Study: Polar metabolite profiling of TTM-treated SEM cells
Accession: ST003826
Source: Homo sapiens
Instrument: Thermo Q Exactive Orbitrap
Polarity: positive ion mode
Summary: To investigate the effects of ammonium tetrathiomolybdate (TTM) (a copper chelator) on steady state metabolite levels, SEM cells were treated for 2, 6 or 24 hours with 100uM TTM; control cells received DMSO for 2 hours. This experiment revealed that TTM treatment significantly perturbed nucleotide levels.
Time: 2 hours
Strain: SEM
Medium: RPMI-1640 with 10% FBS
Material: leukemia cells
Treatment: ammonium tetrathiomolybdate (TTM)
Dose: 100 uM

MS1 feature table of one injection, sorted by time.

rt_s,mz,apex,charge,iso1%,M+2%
272,72.045,8.1e4,-,-,-
272,332.098,8.1e4,-,-,-
273,281.114,1.1e5,-,-,-
273,680.481,8.1e4,-,-,-
274,187.108,5.3e5,-,-,-
274,186.088,3.3e5,-,-,-
274,241.028,1.3e5,-,-,-
274,358.114,7.8e4,-,-,-
275,224.056,7.0e5,-,-,-
275,233.093,3.1e5,-,-,-
275,206.045,2.1e5,-,-,-
275,108.045,1.3e5,-,-,-
275,329.143,9.4e4,-,-,-
275,108.081,8.0e4,-,-,-
277,221.093,7.6e5,-,-,-
277,166.070,9.7e4,-,-,-
277,250.052,9.6e4,-,-,-
278,414.981,9.4e4,-,-,-
279,417.998,2.3e5,-,-,-
279,203.092,1.9e5,-,-,-
279,140.080,1.6e5,-,-,-
279,225.059,8.8e4,-,-,-
280,413.970,3.7e5,-,-,-
280,158.090,1.8e5,-,-,-
280,158.118,8.0e4,-,-,-
281,111.081,5.6e5,-,-,-
281,103.501,1.7e5,-,-,-
281,176.122,1.2e5,-,-,-
281,176.106,1.1e5,-,-,-
282,90.109,2.3e5,-,-,-
282,90.107,1.6e5,-,-,-
282,205.119,1.2e5,-,-,-
282,395.996,1.1e5,-,-,-
282,150.077,1.1e5,-,-,-
282,245.096,1.0e5,-,-,-
282,90.218,1.0e5,-,-,-
282,415.974,9.4e4,-,-,-
282,124.076,7.4e4,-,-,-
284,534.277,1.1e5,-,-,-
286,189.088,7.6e4,-,-,-
288,414.044,3.7e5,-,-,-
288,379.973,3.3e5,-,-,-
288,418.010,2.2e5,-,-,-
288,380.966,2.0e5,-,-,-
289,396.981,2.2e5,-,-,-
289,201.096,1.1e5,-,-,-
290,198.088,3.0e5,-,-,-
293,414.030,5.6e5,-,-,-
293,212.104,2.2e5,-,-,-
293,229.091,8.3e4,-,-,-
294,154.050,7.4e5,-,-,-
294,243.098,7.4e5,1,13,-
294,302.088,6.8e5,1,18,-
294,416.213,3.9e5,-,-,-
294,290.088,2.9e5,-,-,-
294,315.119,2.5e5,-,-,-
294,168.012,2.3e5,-,-,-
294,331.114,1.8e5,-,-,-
294,403.006,1.7e5,-,-,-
294,247.093,1.4e5,-,-,-
294,265.083,1.3e5,-,-,-
294,199.117,1.3e5,-,-,-
294,309.109,1.2e5,-,-,-
294,296.077,1.1e5,-,-,-
294,175.117,1.0e5,-,-,-
294,211.108,9.7e4,-,-,-
294,150.077,9.2e4,-,-,-
294,331.003,8.6e4,-,-,-
294,178.118,8.5e4,-,-,-
295,244.082,8.0e5,1,15,-
295,180.066,5.4e5,-,-,-
295,272.077,3.8e5,-,-,-
295,364.991,3.2e5,-,-,-
295,490.251,2.7e5,-,-,-
295,297.109,2.3e5,-,-,-
295,103.055,2.2e5,-,-,-
295,870.949,2.0e5,-,-,-
295,413.962,2.0e5,-,-,-
295,152.108,1.9e5,-,-,-
295,309.127,1.6e5,-,-,-
295,151.087,1.5e5,-,-,-
295,199.984,1.4e5,-,-,-
295,208.061,9.9e4,-,-,-
295,190.087,9.5e4,-,-,-
295,290.124,8.3e4,-,-,-
296,128.102,6.6e5,-,-,-
296,127.051,6.3e5,-,-,-
296,172.097,6.1e5,-,-,-
296,240.087,5.3e5,-,-,-
296,199.072,4.4e5,-,-,-
296,118.065,2.6e5,-,-,-
296,313.104,2.1e5,-,-,-
296,350.109,1.5e5,-,-,-
296,223.108,1.3e5,-,-,-
296,281.140,1.3e5,-,-,-
296,154.098,1.0e5,-,-,-
296,320.134,9.3e4,-,-,-
296,135.056,9.0e4,-,-,-
296,307.093,8.5e4,-,-,-
296,380.986,8.5e4,-,-,-
296,376.125,7.8e4,-,-,-
297,170.045,5.9e5,-,-,-
297,345.088,3.1e5,-,-,-
297,170.082,3.1e5,-,-,-
297,207.077,2.7e5,-,-,-
297,152.082,1.4e5,-,-,-
297,271.082,1.3e5,-,-,-
297,374.109,1.3e5,-,-,-
297,335.007,1.1e5,-,-,-
297,169.069,1.0e5,-,-,-
297,112.095,9.2e4,-,-,-
297,291.254,9.1e4,-,-,-
297,254.103,8.9e4,-,-,-
297,181.050,8.6e4,-,-,-
297,97.029,8.3e4,-,-,-
298,314.182,4.7e5,-,-,-
298,268.082,2.8e5,-,-,-
298,208.065,2.3e5,-,-,-
298,199.108,2.2e5,-,-,-
298,227.084,1.6e5,-,-,-
298,273.061,1.6e5,-,-,-
298,448.365,8.0e4,-,-,-
300,181.061,1.2e5,-,-,-
301,337.032,5.2e5,-,-,-
301,266.067,2.0e5,-,-,-
301,184.109,1.3e5,-,-,-
301,222.077,1.2e5,-,-,-
301,333.130,1.0e5,-,-,-
302,186.096,5.5e5,-,-,-
302,256.083,4.9e5,-,-,-
302,869.947,4.3e5,-,-,-
302,217.091,2.4e5,-,-,-
302,320.098,1.6e5,-,-,-
302,288.072,1.3e5,-,-,-
302,223.072,1.3e5,-,-,-
302,315.072,1.2e5,-,-,-
302,298.187,1.2e5,-,-,-
302,215.140,1.1e5,-,-,-
302,227.056,1.0e5,-,-,-
303,298.093,2.6e5,-,-,-
303,330.083,2.4e5,-,-,-
303,144.102,2.1e5,-,-,-
303,319.021,2.0e5,-,-,-
303,301.121,1.6e5,-,-,-
303,287.077,1.4e5,-,-,-
303,201.078,1.4e5,-,-,-
303,282.098,1.2e5,-,-,-
303,452.396,1.1e5,-,-,-
303,116.107,8.4e4,-,-,-
304,160.061,7.8e5,-,-,-
304,336.024,7.2e5,-,-,-
304,372.187,6.7e5,1,15,-
304,245.066,4.9e5,-,-,-
304,325.104,2.3e5,-,-,-
304,287.088,2.2e5,-,-,-
304,213.124,2.1e5,-,-,-
304,109.076,1.9e5,-,-,-
304,185.056,1.8e5,-,-,-
304,424.365,1.6e5,-,-,-
304,297.155,1.5e5,-,-,-
304,275.096,1.2e5,-,-,-
304,289.104,1.1e5,-,-,-
304,300.202,1.1e5,-,-,-
304,113.024,1.1e5,-,-,-
304,317.087,1.1e5,-,-,-
305,174.090,5.2e5,-,-,-
305,173.099,4.3e5,-,-,-
305,344.098,3.3e5,-,-,-
305,252.087,3.2e5,-,-,-
305,367.006,1.8e5,-,-,-
305,148.061,1.8e5,-,-,-
305,336.312,1.3e5,-,-,-
305,351.011,1.1e5,-,-,-
305,228.124,9.6e4,-,-,-
307,103.039,7.2e5,-,-,-
307,234.145,5.5e5,-,-,-
307,173.100,5.2e5,-,-,-
307,114.055,4.5e5,-,-,-
307,197.045,2.7e5,-,-,-
307,108.068,2.5e5,-,-,-
307,152.071,2.2e5,-,-,-
307,330.119,2.2e5,-,-,-
307,329.116,2.1e5,-,-,-
307,134.082,2.0e5,-,-,-
307,237.124,1.5e5,-,-,-
307,323.088,1.5e5,-,-,-
307,326.088,1.5e5,-,-,-
307,342.119,1.3e5,-,-,-
307,680.482,1.3e5,-,-,-
307,123.081,1.2e5,-,-,-
307,255.135,1.2e5,-,-,-
307,294.099,1.1e5,-,-,-
308,175.096,4.6e5,-,-,-
308,221.114,2.0e5,-,-,-
308,158.045,2.0e5,-,-,-
308,173.083,2.0e5,-,-,-
308,357.111,1.5e5,-,-,-
308,152.035,1.5e5,-,-,-
308,446.225,1.5e5,-,-,-
308,127.087,1.5e5,-,-,-
308,132.096,1.4e5,-,-,-
308,302.124,1.3e5,-,-,-
308,90.092,1.3e5,-,-,-
308,173.105,1.2e5,-,-,-
308,703.577,1.1e5,-,-,-
308,512.418,1.1e5,-,-,-
308,294.055,1.1e5,-,-,-
308,199.181,1.0e5,-,-,-
308,96.045,9.1e4,-,-,-
309,87.044,2.4e5,-,-,-
309,101.071,2.3e5,-,-,-
309,137.046,1.4e5,-,-,-
309,263.150,1.2e5,-,-,-
310,154.087,1.5e5,-,-,-
310,221.056,1.3e5,-,-,-
310,274.275,1.3e5,-,-,-
310,244.119,1.2e5,-,-,-
310,192.066,1.1e5,-,-,-
310,82.053,8.7e4,-,-,-
310,193.061,8.7e4,-,-,-
311,232.155,2.3e5,-,-,-
311,99.056,1.9e5,-,-,-
311,528.076,1.8e5,-,-,-
311,358.114,1.7e5,-,-,-
311,384.297,1.3e5,-,-,-
311,340.104,1.2e5,-,-,-
311,290.124,1.2e5,-,-,-
311,343.114,1.2e5,-,-,-
312,346.150,2.6e5,-,-,-
312,147.092,2.3e5,-,-,-
312,306.167,1.9e5,-,-,-
312,140.035,1.6e5,-,-,-
312,112.087,1.6e5,-,-,-
312,140.071,1.6e5,-,-,-
312,408.370,1.5e5,-,-,-
312,122.072,1.3e5,-,-,-
312,570.459,1.2e5,-,-,-
312,173.129,1.1e5,-,-,-
312,295.093,1.1e5,-,-,-
312,144.081,9.1e4,-,-,-
313,190.072,5.6e5,-,-,-
313,85.029,3.9e5,-,-,-
313,124.040,3.2e5,-,-,-
313,169.098,2.9e5,-,-,-
313,438.380,2.1e5,-,-,-
313,178.072,1.9e5,-,-,-
313,185.045,1.8e5,-,-,-
313,217.098,1.5e5,-,-,-
313,109.102,1.4e5,-,-,-
313,356.098,1.4e5,-,-,-
313,141.124,1.2e5,-,-,-
313,496.423,9.7e4,-,-,-
315,226.181,4.2e5,-,-,-
315,787.606,1.3e5,-,-,-
315,133.099,1.3e5,-,-,-
315,410.942,1.2e5,-,-,-
315,157.134,1.1e5,-,-,-
315,155.046,1.0e5,-,-,-
315,180.146,1.0e5,-,-,-
316,230.114,5.5e5,-,-,-
316,368.265,1.2e5,-,-,-
316,179.046,8.5e4,-,-,-
317,761.590,2.2e5,-,-,-
317,193.134,2.0e5,-,-,-
317,468.391,1.5e5,-,-,-
317,403.307,1.3e5,-,-,-
317,362.109,1.3e5,-,-,-
317,358.369,1.1e5,-,-,-
317,208.061,1.1e5,-,-,-
318,227.067,1.1e5,-,-,-
319,147.077,2.0e5,-,-,-
319,270.062,8.4e4,-,-,-
320,569.962,2.7e5,-,-,-
320,76.076,2.2e5,-,-,-
320,313.177,1.9e5,-,-,-
320,131.163,1.9e5,-,-,-
320,289.137,1.9e5,-,-,-
320,155.107,1.7e5,-,-,-
320,123.081,1.7e5,-,-,-
320,228.160,1.4e5,-,-,-
320,567.065,1.4e5,-,-,-
320,477.952,1.3e5,-,-,-
320,732.555,1.3e5,-,-,-
320,289.104,9.9e4,-,-,-
320,226.160,9.1e4,-,-,-
322,206.103,8.3e5,-,-,-
322,86.060,6.9e5,-,-,-
322,789.622,2.7e5,-,-,-
322,289.093,1.9e5,-,-,-
322,215.075,1.7e5,-,-,-
322,294.055,1.4e5,-,-,-
322,365.998,1.3e5,-,-,-
323,203.056,5.3e5,-,-,-
323,276.196,3.6e5,-,-,-
323,169.061,3.3e5,-,-,-
323,295.212,2.1e5,-,-,-
323,253.082,1.7e5,-,-,-
323,293.197,1.3e5,-,-,-
323,345.130,1.3e5,-,-,-
323,163.076,1.2e5,-,-,-
323,331.003,1.1e5,-,-,-
323,102.067,1.0e5,-,-,-
323,228.124,9.1e4,-,-,-
324,300.109,2.6e5,-,-,-
324,140.107,2.3e5,-,-,-
324,205.105,1.8e5,-,-,-
324,394.354,1.5e5,-,-,-
324,89.108,1.4e5,-,-,-
324,412.089,1.3e5,-,-,-
324,452.931,1.2e5,-,-,-
325,187.080,6.7e5,-,-,-
325,448.978,1.5e5,-,-,-
325,365.208,1.3e5,-,-,-
325,218.067,1.3e5,-,-,-
325,336.130,1.0e5,-,-,-
326,466.909,3.9e5,-,-,-
326,307.103,1.7e5,-,-,-
326,236.077,1.6e5,-,-,-
326,188.056,1.5e5,-,-,-
326,278.249,1.4e5,-,-,-
326,169.069,1.4e5,-,-,-
326,115.087,1.1e5,-,-,-
326,250.052,1.1e5,-,-,-
327,144.077,2.5e5,-,-,-
327,184.109,2.3e5,-,-,-
327,123.092,1.7e5,-,-,-
327,216.098,1.2e5,-,-,-
330,100.076,7.1e5,-,-,-
330,150.055,3.0e5,-,-,-
330,301.104,2.4e5,-,-,-
330,482.407,1.8e5,-,-,-
330,130.087,1.5e5,-,-,-
330,787.606,1.2e5,-,-,-
330,663.456,1.2e5,-,-,-
330,242.114,1.1e5,-,-,-
330,112.087,1.1e5,-,-,-
330,114.111,8.2e4,-,-,-
331,217.119,4.6e5,-,-,-
331,112.051,4.2e5,-,-,-
331,560.048,3.1e5,-,-,-
331,451.938,1.8e5,-,-,-
331,294.060,1.6e5,-,-,-
331,205.091,1.5e5,-,-,-
331,227.140,1.4e5,-,-,-
331,229.200,1.2e5,-,-,-
331,128.071,1.2e5,-,-,-
331,280.103,1.2e5,-,-,-
331,185.166,9.7e4,-,-,-
331,368.265,9.5e4,-,-,-
331,570.459,9.4e4,-,-,-
331,311.088,9.4e4,-,-,-
331,272.114,9.1e4,-,-,-
331,335.107,8.6e4,-,-,-
332,257.114,4.9e5,-,-,-
332,254.067,4.5e5,-,-,-
332,118.080,2.0e5,-,-,-
332,296.132,1.9e5,-,-,-
332,240.143,1.8e5,-,-,-
332,116.144,1.5e5,-,-,-
332,445.384,1.0e5,-,-,-
332,128.144,9.7e4,-,-,-
332,235.081,8.9e4,-,-,-
333,182.082,1.2e5,-,-,-
333,277.201,1.2e5,-,-,-
333,384.297,1.2e5,-,-,-
333,131.082,1.1e5,-,-,-
333,87.092,1.1e5,-,-,-
333,257.096,1.1e5,-,-,-
333,198.113,8.7e4,-,-,-
334,142.087,2.3e5,-,-,-
334,139.114,1.4e5,-,-,-
334,595.959,1.3e5,-,-,-
334,103.051,1.1e5,-,-,-
334,114.075,8.6e4,-,-,-
334,181.061,8.4e4,-,-,-
335,118.081,4.2e5,-,-,-
335,139.114,1.3e5,-,-,-
335,386.109,9.6e4,-,-,-
337,141.124,1.1e5,-,-,-
337,109.076,1.1e5,-,-,-
338,326.255,1.2e5,-,-,-
338,84.064,9.9e4,-,-,-
339,436.933,1.8e5,-,-,-
339,400.245,1.8e5,-,-,-
339,236.056,1.3e5,-,-,-
339,372.130,1.2e5,-,-,-
339,304.151,1.1e5,-,-,-
339,350.109,1.1e5,-,-,-
339,128.071,1.0e5,-,-,-
339,228.124,9.2e4,-,-,-
339,205.087,9.1e4,-,-,-
339,212.085,8.5e4,-,-,-
340,172.061,6.4e5,-,-,-
340,462.364,2.7e5,-,-,-
340,496.941,2.2e5,-,-,-
340,383.219,1.9e5,-,-,-
340,526.433,1.7e5,-,-,-
340,360.094,1.6e5,-,-,-
340,91.107,1.6e5,-,-,-
340,650.024,1.5e5,-,-,-
